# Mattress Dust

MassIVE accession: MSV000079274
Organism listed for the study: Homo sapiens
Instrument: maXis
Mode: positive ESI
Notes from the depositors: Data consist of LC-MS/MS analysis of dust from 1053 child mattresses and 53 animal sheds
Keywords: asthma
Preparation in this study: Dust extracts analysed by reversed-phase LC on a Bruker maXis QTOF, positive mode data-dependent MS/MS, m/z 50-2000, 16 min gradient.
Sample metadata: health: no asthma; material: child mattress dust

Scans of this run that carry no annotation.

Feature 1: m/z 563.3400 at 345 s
Product m/z	Height
491.318	39
492.320	10
563.342	100

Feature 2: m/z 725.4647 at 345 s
Product m/z	Height
725.466	100

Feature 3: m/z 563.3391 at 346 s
Product m/z	Height
491.317	39
492.322	9
493.309	2
503.322	2
561.310	3
563.341	100

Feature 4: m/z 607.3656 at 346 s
Product m/z	Height
535.344	32
536.348	16
607.367	100

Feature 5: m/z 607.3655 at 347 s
Product m/z	Height
535.344	24
536.346	6
607.367	100

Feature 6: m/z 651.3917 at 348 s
Product m/z	Height
579.372	10
580.387	4
651.391	100

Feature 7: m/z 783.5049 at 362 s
Product m/z	Height
781.449	4
783.502	100

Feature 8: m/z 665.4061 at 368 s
Product m/z	Height
593.384	15
594.392	3
665.404	100

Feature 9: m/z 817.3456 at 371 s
Product m/z	Height
240.227	2
365.276	2
813.522	3
817.345	100

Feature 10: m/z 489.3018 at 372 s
Product m/z	Height
417.231	4
429.280	5
489.301	100

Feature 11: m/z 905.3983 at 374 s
Product m/z	Height
905.400	100

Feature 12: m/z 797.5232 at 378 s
Product m/z	Height
795.463	5
797.518	100

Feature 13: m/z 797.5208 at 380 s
Product m/z	Height
797.521	100

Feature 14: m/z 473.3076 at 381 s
Product m/z	Height
431.261	8
473.308	100

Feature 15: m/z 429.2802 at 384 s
Product m/z	Height
387.233	16
429.281	100

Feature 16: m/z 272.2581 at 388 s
Product m/z	Height
104.071	13
272.259	100

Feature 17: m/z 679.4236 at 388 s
Product m/z	Height
607.400	11
608.403	6
677.350	9
679.424	100

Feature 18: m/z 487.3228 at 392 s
Product m/z	Height
484.300	9
487.324	100

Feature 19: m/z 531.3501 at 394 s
Product m/z	Height
505.301	5
528.328	6
531.351	100

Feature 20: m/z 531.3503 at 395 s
Product m/z	Height
505.315	5
531.350	100

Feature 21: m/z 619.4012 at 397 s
Product m/z	Height
619.402	100

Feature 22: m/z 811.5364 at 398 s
Product m/z	Height
809.480	5
811.537	100

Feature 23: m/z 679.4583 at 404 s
Product m/z	Height
677.400	12
679.458	100

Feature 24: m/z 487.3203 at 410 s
Product m/z	Height
445.276	6
487.323	100

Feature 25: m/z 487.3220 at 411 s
Product m/z	Height
445.276	10
487.323	100

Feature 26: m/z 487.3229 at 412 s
Product m/z	Height
445.278	8
446.282	5
487.323	100

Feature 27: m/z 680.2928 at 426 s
Product m/z	Height
111.041	8
155.070	7
156.070	6
677.446	6
680.290	100

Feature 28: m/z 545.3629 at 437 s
Product m/z	Height
149.068	5
545.365	100

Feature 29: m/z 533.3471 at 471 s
Product m/z	Height
531.353	5
533.347	100

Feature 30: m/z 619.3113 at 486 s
Product m/z	Height
499.359	11
617.375	11
619.309	100

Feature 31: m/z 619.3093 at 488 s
Product m/z	Height
499.359	6
500.363	4
539.359	3
585.342	2
617.370	5
619.310	100

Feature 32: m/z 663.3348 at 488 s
Product m/z	Height
133.088	2
543.385	4
561.394	2
629.405	2
661.390	8
663.336	100

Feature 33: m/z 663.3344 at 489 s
Product m/z	Height
103.074	1
123.094	1
147.100	2
543.384	7
544.389	2
561.404	2
628.408	1
628.917	1
661.397	2
663.334	100

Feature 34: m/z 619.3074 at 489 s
Product m/z	Height
499.363	10
500.364	4
617.369	21
619.307	100

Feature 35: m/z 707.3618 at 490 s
Product m/z	Height
587.419	3
588.415	4
605.425	3
606.418	4
607.422	6
705.415	3
707.362	100

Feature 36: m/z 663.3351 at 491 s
Product m/z	Height
543.380	9
628.409	5
661.389	4
663.336	100

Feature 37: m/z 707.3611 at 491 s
Product m/z	Height
605.433	5
606.423	4
607.428	5
707.362	100

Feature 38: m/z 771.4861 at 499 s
Product m/z	Height
179.123	4
768.983	3
771.487	100

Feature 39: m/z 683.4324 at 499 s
Product m/z	Height
680.409	3
683.434	100

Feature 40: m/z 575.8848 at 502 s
Product m/z	Height
133.087	58
144.078	36
166.089	42
177.114	100
375.197	45
377.210	36
